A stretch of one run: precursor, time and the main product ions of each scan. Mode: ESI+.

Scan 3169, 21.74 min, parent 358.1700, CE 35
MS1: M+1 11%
MZ=114.9395|INT=6
MZ=208.8800|INT=12
MZ=258.7450|INT=33
MZ=294.2466|INT=19
MZ=294.9495|INT=100
MZ=340.7165|INT=51

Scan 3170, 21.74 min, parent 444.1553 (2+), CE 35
MZ=235.9850|INT=4
MZ=340.0133|INT=100
MZ=340.8606|INT=4
MZ=471.2356|INT=4

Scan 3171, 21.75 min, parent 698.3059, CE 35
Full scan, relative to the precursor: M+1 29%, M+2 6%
MZ=358.2120|INT=47
MZ=489.2531|INT=77
MZ=490.0229|INT=97
MZ=493.1526|INT=45
MZ=507.7642|INT=100
MZ=553.2703|INT=36
MZ=567.1857|INT=56

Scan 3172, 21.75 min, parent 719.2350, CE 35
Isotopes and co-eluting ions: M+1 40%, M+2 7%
MZ=287.3011|INT=54
MZ=355.0914|INT=75
MZ=399.3164|INT=23
MZ=528.4504|INT=100
MZ=538.9728|INT=71
MZ=553.2722|INT=92
MZ=585.0007|INT=27
MZ=628.7735|INT=25
MZ=629.5778|INT=74
MZ=700.9318|INT=26

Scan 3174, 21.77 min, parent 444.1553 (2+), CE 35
MZ=236.0371|INT=4
MZ=317.0151|INT=4
MZ=340.0051|INT=100
MZ=340.8460|INT=3
MZ=471.2127|INT=6

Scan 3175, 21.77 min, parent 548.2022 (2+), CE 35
MZ=287.1890|INT=10
MZ=337.2569|INT=23
MZ=338.9425|INT=13
MZ=340.1106|INT=100
MZ=349.5251|INT=6
MZ=364.9086|INT=7
MZ=370.6008|INT=6
MZ=375.4225|INT=13
MZ=378.8324|INT=14
MZ=393.8252|INT=16
MZ=400.2070|INT=20
MZ=402.9534|INT=8
MZ=433.2524|INT=10
MZ=437.1661|INT=14
MZ=443.8485|INT=61
MZ=447.1167|INT=12
MZ=530.1978|INT=51
MZ=530.9080|INT=69

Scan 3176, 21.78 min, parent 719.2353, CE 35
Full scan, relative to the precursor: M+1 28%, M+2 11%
MZ=337.1333|INT=26
MZ=425.3348|INT=58
MZ=455.2350|INT=28
MZ=467.1936|INT=25
MZ=515.3060|INT=17
MZ=539.1076|INT=65
MZ=547.7471|INT=41
MZ=585.2739|INT=24
MZ=587.3474|INT=39
MZ=590.4697|INT=31
MZ=600.9424|INT=33
MZ=621.4656|INT=100
MZ=633.4554|INT=42
MZ=695.4362|INT=46
MZ=701.3472|INT=21

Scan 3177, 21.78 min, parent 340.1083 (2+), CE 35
MZ=126.9424|INT=4
MZ=144.9098|INT=12
MZ=162.9321|INT=30
MZ=191.8485|INT=4
MZ=208.7806|INT=12
MZ=212.9091|INT=17
MZ=235.9585|INT=100
MZ=294.1142|INT=4
MZ=296.0233|INT=10
MZ=316.9671|INT=40
MZ=365.0149|INT=4
MZ=424.5029|INT=6
MZ=425.1428|INT=31
MZ=471.1397|INT=80

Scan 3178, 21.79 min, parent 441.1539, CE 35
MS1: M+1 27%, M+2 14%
MZ=293.1080|INT=3
MZ=306.9651|INT=4
MZ=331.2039|INT=3
MZ=349.0895|INT=11
MZ=376.9862|INT=13
MZ=395.0766|INT=100

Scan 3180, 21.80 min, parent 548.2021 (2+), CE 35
MZ=259.0313|INT=21
MZ=301.2461|INT=17
MZ=309.3542|INT=42
MZ=317.0029|INT=21
MZ=337.0250|INT=19
MZ=338.9904|INT=17
MZ=340.0227|INT=89
MZ=373.3031|INT=42
MZ=387.5224|INT=29
MZ=395.1426|INT=18
MZ=411.5936|INT=20
MZ=444.0867|INT=100
MZ=447.0518|INT=35
MZ=467.0799|INT=30
MZ=502.3964|INT=39
MZ=529.9037|INT=33
MZ=531.1096|INT=57
MZ=754.5165|INT=29

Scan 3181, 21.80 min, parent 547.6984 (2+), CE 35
MZ=211.6529|INT=8
MZ=218.9402|INT=7
MZ=276.6063|INT=9
MZ=296.3649|INT=17
MZ=309.3005|INT=8
MZ=339.2023|INT=100
MZ=351.9797|INT=9
MZ=377.5451|INT=8
MZ=399.2010|INT=16
MZ=415.3225|INT=12
MZ=486.2355|INT=9
MZ=487.4988|INT=11
MZ=492.6177|INT=30
MZ=501.0012|INT=11
MZ=529.1148|INT=36
MZ=530.5167|INT=9
MZ=531.5004|INT=10
MZ=733.9305|INT=9

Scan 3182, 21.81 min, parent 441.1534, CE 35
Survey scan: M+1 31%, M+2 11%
MZ=293.1686|INT=3
MZ=307.0583|INT=4
MZ=331.0871|INT=4
MZ=349.0484|INT=14
MZ=377.1528|INT=15
MZ=395.0724|INT=100

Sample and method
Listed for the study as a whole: Petroselinum crispum, blank sample
Instrument: LTQ-FT (Thermo Fisher Scientific)
This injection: cultivar: Paramount; treatment: cultivation shelf grown; tissue: shoot; organism: Petroselinum crispum
Dataset: LC-MS analysis of parsley
